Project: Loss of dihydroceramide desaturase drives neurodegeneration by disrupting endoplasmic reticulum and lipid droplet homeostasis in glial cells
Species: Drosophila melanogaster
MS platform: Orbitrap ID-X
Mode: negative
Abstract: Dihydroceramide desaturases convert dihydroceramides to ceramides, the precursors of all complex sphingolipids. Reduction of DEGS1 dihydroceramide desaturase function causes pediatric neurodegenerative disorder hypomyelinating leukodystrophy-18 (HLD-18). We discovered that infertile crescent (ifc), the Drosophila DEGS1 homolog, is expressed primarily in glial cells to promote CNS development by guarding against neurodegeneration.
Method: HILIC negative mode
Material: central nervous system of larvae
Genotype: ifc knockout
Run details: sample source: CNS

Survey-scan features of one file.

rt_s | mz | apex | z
380 | 388.110 | 4.6e3 | -
380 | 269.249 | 4.6e3 | -
380 | 76.969 | 4.4e3 | -
380 | 85.528 | 4.3e3 | -
380 | 132.929 | 4.2e3 | -
380 | 295.808 | 4.2e3 | -
380 | 245.093 | 4.1e3 | -
380 | 146.036 | 4.1e3 | -
380 | 134.045 | 4.1e3 | -
380 | 98.967 | 4.0e3 | -
380 | 154.942 | 4.0e3 | -
380 | 118.050 | 3.8e3 | -
380 | 173.047 | 3.7e3 | -
380 | 154.026 | 3.7e3 | -
380 | 127.015 | 3.6e3 | -
380 | 108.020 | 3.6e3 | -
380 | 86.025 | 3.6e3 | -
380 | 81.046 | 3.5e3 | -
380 | 191.056 | 3.5e3 | -
380 | 215.092 | 3.5e3 | -
380 | 160.051 | 3.5e3 | -
380 | 161.046 | 3.3e3 | -
380 | 327.309 | 3.1e3 | -
380 | 137.024 | 3.1e3 | -
380 | 135.020 | 3.1e3 | -
380 | 110.036 | 2.7e3 | -
380 | 138.019 | 2.5e3 | -
380 | 125.024 | 2.5e3 | -
380 | 96.045 | 2.4e3 | -
380 | 203.834 | 2.3e3 | -
380 | 117.046 | 2.2e3 | -
380 | 101.036 | 2.1e3 | -
381 | 173.493 | 1.5e4 | -
381 | 134.047 | 1.5e4 | -
381 | 483.147 | 1.4e4 | -
381 | 142.051 | 9.3e3 | -
381 | 132.020 | 8.5e3 | -
381 | 75.009 | 7.8e3 | -
381 | 148.051 | 4.9e3 | -
381 | 241.217 | 3.7e3 | -
381 | 146.025 | 3.7e3 | -
381 | 168.020 | 3.5e3 | -
381 | 67.030 | 3.4e3 | -
381 | 103.015 | 3.4e3 | -
381 | 272.063 | 3.1e3 | -
381 | 130.039 | 3.0e3 | -
381 | 158.047 | 2.5e3 | -
381 | 164.046 | 2.3e3 | -
383 | 487.132 | 1.4e4 | -
383 | 130.041 | 8.4e3 | -
383 | 114.056 | 6.7e3 | -
383 | 130.051 | 6.2e3 | -
383 | 117.019 | 5.8e3 | -
383 | 102.020 | 5.5e3 | -
383 | 144.975 | 4.9e3 | -
383 | 244.059 | 4.6e3 | -
383 | 181.014 | 4.3e3 | -
383 | 85.004 | 3.1e3 | -
385 | 104.034 | 1.6e4 | -
385 | 111.020 | 5.9e3 | -
385 | 162.031 | 5.2e3 | -
385 | 118.041 | 3.9e3 | -
385 | 158.036 | 3.6e3 | -
385 | 122.025 | 3.1e3 | -
387 | 145.013 | 1.2e4 | -
387 | 103.040 | 1.1e4 | -
387 | 129.018 | 7.9e3 | -
387 | 511.109 | 6.5e3 | -
387 | 93.034 | 3.0e3 | -
387 | 115.051 | 2.9e3 | -
387 | 99.926 | 2.5e3 | -
389 | 101.024 | 1.9e4 | -
389 | 74.024 | 1.3e4 | -
389 | 251.004 | 8.0e3 | -
389 | 85.029 | 6.6e3 | -
389 | 95.025 | 6.5e3 | -
389 | 177.040 | 5.5e3 | -
389 | 132.020 | 4.9e3 | -
389 | 328.981 | 4.3e3 | -
389 | 116.934 | 3.9e3 | -
389 | 110.025 | 3.3e3 | -
389 | 164.072 | 3.1e3 | -
390 | 116.072 | 8.6e3 | -
390 | 141.030 | 4.4e3 | -
390 | 75.009 | 4.2e3 | -
390 | 135.945 | 4.1e3 | -
390 | 176.044 | 3.7e3 | -
390 | 112.004 | 3.0e3 | -
390 | 143.036 | 2.1e3 | -
392 | 214.045 | 1.4e4 | -
392 | 96.968 | 9.0e3 | -
392 | 100.986 | 8.7e3 | -
392 | 154.947 | 8.0e3 | -
392 | 105.936 | 5.6e3 | -
392 | 148.051 | 3.1e3 | -
392 | 115.051 | 3.1e3 | -
392 | 156.041 | 2.4e3 | -
392 | 198.954 | 2.0e3 | -
394 | 116.928 | 1.3e4 | -
394 | 116.035 | 1.2e4 | -
